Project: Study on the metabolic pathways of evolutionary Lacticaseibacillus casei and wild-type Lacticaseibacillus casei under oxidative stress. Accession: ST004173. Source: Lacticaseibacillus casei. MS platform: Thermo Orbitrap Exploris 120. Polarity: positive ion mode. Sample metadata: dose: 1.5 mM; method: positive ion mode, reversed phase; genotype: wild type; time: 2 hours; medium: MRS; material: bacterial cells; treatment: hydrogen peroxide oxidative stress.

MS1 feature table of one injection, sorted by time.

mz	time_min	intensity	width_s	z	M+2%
174.112	3.65	4.1e6	2	-	-
366.202	3.65	3.4e6	4	-	-
323.142	3.65	3.2e6	2	2	-
324.143	3.65	2.8e6	2	-	-
617.331	3.65	2.3e6	2	1	-
465.777	3.66	5.2e6	3	2	-
495.278	3.66	5.1e6	2	-	-
75.042	3.66	4.3e6	1	-	-
322.638	3.66	3.1e6	2	1	-
524.344	3.66	3.1e6	3	1	-
622.337	3.66	2.3e6	3	-	-
588.303	3.66	2.1e6	3	1	-
620.293	3.66	2.0e6	2	1	-
318.182	3.66	1.9e6	2	-	-
336.192	3.66	1.0e7	4	1	-
365.152	3.66	3.4e6	2	2	-
77.046	3.66	3.4e6	2	-	-
366.154	3.66	3.3e6	2	2	-
413.276	3.66	2.7e6	3	-	-
930.548	3.66	2.4e6	3	1	-
350.207	3.66	2.2e6	3	-	-
355.220	3.67	1.2e7	2	2	-
752.922	3.67	1.0e7	3	2	-
76.934	3.67	1.0e7	2	-	-
621.335	3.67	9.9e6	3	2	-
349.184	3.67	5.6e6	2	2	-
357.698	3.67	5.0e6	2	2	-
579.299	3.67	2.8e6	2	1	-
415.711	3.67	2.3e6	2	-	-
659.340	3.67	4.1e6	2	1	-
330.174	3.67	2.8e6	2	2	-
364.649	3.67	2.7e6	2	-	-
553.280	3.67	2.5e6	3	2	-
232.118	3.67	2.4e6	2	-	-
70.598	3.67	2.3e6	1	-	-
602.375	3.67	2.2e6	3	-	-
394.197	3.67	5.7e6	3	1	-
877.464	3.67	4.5e6	2	2	-
601.314	3.67	2.9e6	2	2	-
496.806	3.67	2.8e6	3	2	-
72.602	3.68	4.8e6	1	-	-
902.463	3.68	4.2e6	2	1	-
453.344	3.68	3.6e6	2	1	-
335.222	3.68	3.3e6	2	2	-
81.826	3.68	2.8e6	1	-	-
329.187	3.68	8.1e6	2	2	-
70.599	3.68	5.9e6	2	-	-
451.734	3.68	5.6e6	2	2	-
337.700	3.68	4.8e6	2	-	-
227.175	3.68	3.5e6	3	-	-
618.260	3.68	3.5e6	4	1	-
673.341	3.68	3.3e6	2	1	-
344.651	3.68	3.1e6	1	-	-
346.156	3.68	2.8e6	2	2	-
487.791	3.69	1.1e7	3	2	-
562.379	3.69	1.1e7	2	1	-
371.198	3.69	7.9e6	2	2	-
382.735	3.69	7.7e6	2	2	-
539.303	3.69	6.5e6	2	-	-
391.249	3.69	5.4e6	2	2	-
387.166	3.69	5.3e6	2	2	-
496.304	3.69	5.1e6	3	-	-
386.662	3.69	3.0e6	2	-	-
974.574	3.69	2.5e6	3	1	-
416.285	3.69	2.2e6	3	-	-
764.465	3.69	1.4e7	2	1	10
81.826	3.69	7.5e6	2	-	-
460.734	3.69	4.3e6	2	2	-
380.215	3.69	3.6e6	2	-	-
433.244	3.69	3.4e6	3	1	-
79.934	3.69	3.0e6	2	-	-
646.401	3.69	2.5e6	2	1	-
81.938	3.69	2.5e6	2	-	-
420.246	3.69	2.5e6	2	2	-
388.167	3.69	2.4e6	2	-	-
77.381	3.70	3.7e6	2	-	-
520.795	3.70	2.3e6	2	2	-
528.249	3.70	2.0e6	3	-	-
518.319	3.70	1.2e7	3	2	-
535.304	3.70	2.5e6	4	-	-
623.325	3.70	2.5e6	2	1	-
715.387	3.70	2.3e6	3	1	-
376.223	3.71	1.2e7	3	-	-
174.112	3.71	8.5e6	2	-	-
442.259	3.71	4.7e6	2	2	-
367.168	3.71	4.0e6	2	2	-
439.291	3.71	3.4e6	6	1	-
689.435	3.71	2.7e6	2	-	-
368.169	3.71	2.7e6	2	-	-
366.665	3.71	2.6e6	1	-	-
717.366	3.71	2.3e6	2	-	-
100.076	3.71	1.5e7	11	-	-
77.382	3.71	1.2e7	2	-	-
359.713	3.71	1.1e7	2	-	-
362.738	3.71	1.0e7	2	2	-
351.200	3.71	1.0e7	2	2	-
376.187	3.71	7.2e6	2	2	-
86.718	3.71	4.4e6	1	-	-
77.494	3.71	3.5e6	2	-	-
75.490	3.71	3.1e6	2	-	-
